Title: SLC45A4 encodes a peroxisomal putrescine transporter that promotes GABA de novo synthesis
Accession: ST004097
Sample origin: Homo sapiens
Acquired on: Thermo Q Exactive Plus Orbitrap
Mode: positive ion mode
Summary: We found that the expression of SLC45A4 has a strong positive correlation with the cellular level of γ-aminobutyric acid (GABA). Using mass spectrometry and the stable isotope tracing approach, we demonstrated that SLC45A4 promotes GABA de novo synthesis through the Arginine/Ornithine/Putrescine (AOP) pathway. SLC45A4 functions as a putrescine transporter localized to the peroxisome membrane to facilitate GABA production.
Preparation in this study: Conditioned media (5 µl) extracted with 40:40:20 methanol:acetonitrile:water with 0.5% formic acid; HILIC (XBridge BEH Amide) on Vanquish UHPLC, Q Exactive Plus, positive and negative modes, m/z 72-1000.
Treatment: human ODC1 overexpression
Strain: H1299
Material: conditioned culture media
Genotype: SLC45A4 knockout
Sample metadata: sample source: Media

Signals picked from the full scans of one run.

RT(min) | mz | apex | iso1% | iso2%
6.18 | 644.933 | 1.2e6 | - | -
6.18 | 825.980 | 6.8e5 | - | -
6.18 | 560.983 | 6.6e5 | - | -
6.18 | 950.962 | 5.4e5 | - | -
6.18 | 572.964 | 5.4e5 | - | -
6.18 | 703.476 | 5.3e5 | - | -
6.18 | 785.480 | 4.5e5 | - | -
6.18 | 770.963 | 4.4e5 | - | -
6.18 | 720.016 | 4.1e5 | - | -
6.18 | 508.991 | 4.0e5 | - | -
6.18 | 911.007 | 3.5e5 | - | -
6.18 | 826.481 | 2.8e5 | - | -
6.18 | 859.973 | 2.7e5 | - | -
6.18 | 855.001 | 2.6e5 | - | -
6.18 | 268.999 | 2.6e8 | 7 | 1
6.18 | 351.002 | 1.1e8 | 9 | 2
6.18 | 515.008 | 4.0e7 | 14 | -
6.18 | 146.019 | 2.8e7 | 5 | -
6.18 | 226.988 | 2.3e7 | - | -
6.18 | 374.963 | 1.5e7 | 9 | -
6.18 | 567.990 | 4.5e6 | - | -
6.18 | 500.992 | 3.2e6 | - | -
6.18 | 866.982 | 2.3e6 | - | -
6.18 | 165.014 | 1.8e6 | - | -
6.18 | 539.974 | 1.6e6 | - | -
6.18 | 690.995 | 1.4e6 | - | -
6.18 | 568.492 | 1.2e6 | - | -
6.18 | 731.996 | 1.1e6 | 46 | -
6.18 | 808.939 | 1.1e6 | 20 | -
6.18 | 755.958 | 9.8e5 | - | -
6.18 | 796.960 | 7.9e5 | - | -
6.18 | 772.998 | 7.5e5 | - | -
6.18 | 524.953 | 7.1e5 | - | -
6.18 | 837.960 | 7.0e5 | - | -
6.18 | 829.005 | 6.2e5 | - | -
6.18 | 297.989 | 6.2e5 | - | -
6.18 | 685.934 | 6.0e5 | - | -
6.18 | 244.954 | 5.4e5 | - | -
6.18 | 531.962 | 4.4e5 | - | -
6.18 | 868.957 | 4.2e5 | - | -
6.18 | 907.982 | 4.1e5 | - | -
6.18 | 813.999 | 3.7e5 | - | -
6.18 | 972.945 | 3.5e5 | - | -
6.18 | 132.003 | 3.4e5 | - | -
6.18 | 416.987 | 3.4e5 | - | -
6.18 | 683.986 | 3.0e5 | - | -
6.18 | 777.970 | 2.8e5 | - | -
6.19 | 843.020 | 2.9e6 | 25 | -
6.19 | 497.968 | 2.1e6 | - | -
6.19 | 649.993 | 2.0e6 | 15 | -
6.19 | 743.977 | 1.5e6 | - | -
6.19 | 598.990 | 1.1e6 | 22 | -
6.19 | 457.969 | 7.7e5 | - | -
6.19 | 662.475 | 5.7e5 | - | -
6.19 | 691.497 | 5.6e5 | - | -
6.19 | 744.479 | 5.4e5 | - | -
6.19 | 601.984 | 5.1e5 | - | -
6.19 | 674.456 | 4.5e5 | - | -
6.19 | 724.988 | 3.3e5 | 50 | -
6.19 | 666.946 | 2.8e5 | - | -
6.19 | 960.964 | 2.7e5 | 61 | -
6.19 | 761.017 | 5.3e6 | - | -
6.19 | 526.989 | 5.1e6 | - | -
6.19 | 591.951 | 1.3e6 | - | -
6.19 | 673.955 | 1.3e6 | - | -
6.19 | 786.956 | 8.4e5 | 25 | -
6.19 | 638.012 | 4.5e5 | - | -
6.19 | 633.454 | 4.0e5 | - | -
6.19 | 521.928 | 3.8e5 | - | -
6.19 | 736.969 | 3.7e5 | - | -
6.19 | 852.965 | 3.3e5 | - | -
6.19 | 838.461 | 3.2e5 | - | -
6.19 | 902.922 | 3.0e5 | - | -
6.19 | 765.989 | 3.0e5 | - | -
6.19 | 613.964 | 2.8e5 | - | -
6.19 | 256.988 | 2.7e5 | - | -
6.19 | 326.957 | 2.7e5 | - | -
6.19 | 879.464 | 2.7e5 | - | -
6.20 | 538.969 | 1.2e7 | - | -
6.20 | 105.996 | 6.1e6 | - | -
6.20 | 90.977 | 3.9e6 | - | -
6.20 | 579.971 | 2.7e6 | - | -
6.20 | 189.000 | 2.2e6 | - | -
6.20 | 434.984 | 1.5e6 | - | -
6.20 | 517.012 | 1.2e6 | 14 | -
6.20 | 485.987 | 1.2e6 | - | -
6.20 | 227.991 | 9.8e5 | - | -
6.20 | 606.956 | 6.7e5 | - | -
6.20 | 600.970 | 6.1e5 | - | -
6.20 | 436.964 | 5.2e5 | - | -
6.20 | 468.947 | 4.7e5 | - | -
6.20 | 228.992 | 2.9e5 | - | -
6.21 | 105.043 | 3.2e6 | 6 | -
6.21 | 715.457 | 4.2e5 | - | -
6.21 | 240.968 | 3.9e5 | - | -
6.21 | 726.936 | 1.0e6 | 15 | -
6.21 | 187.075 | 6.9e5 | - | -
6.21 | 738.916 | 3.5e5 | - | -
6.21 | 931.944 | 3.4e5 | - | -
6.22 | 516.987 | 5.4e6 | - | -
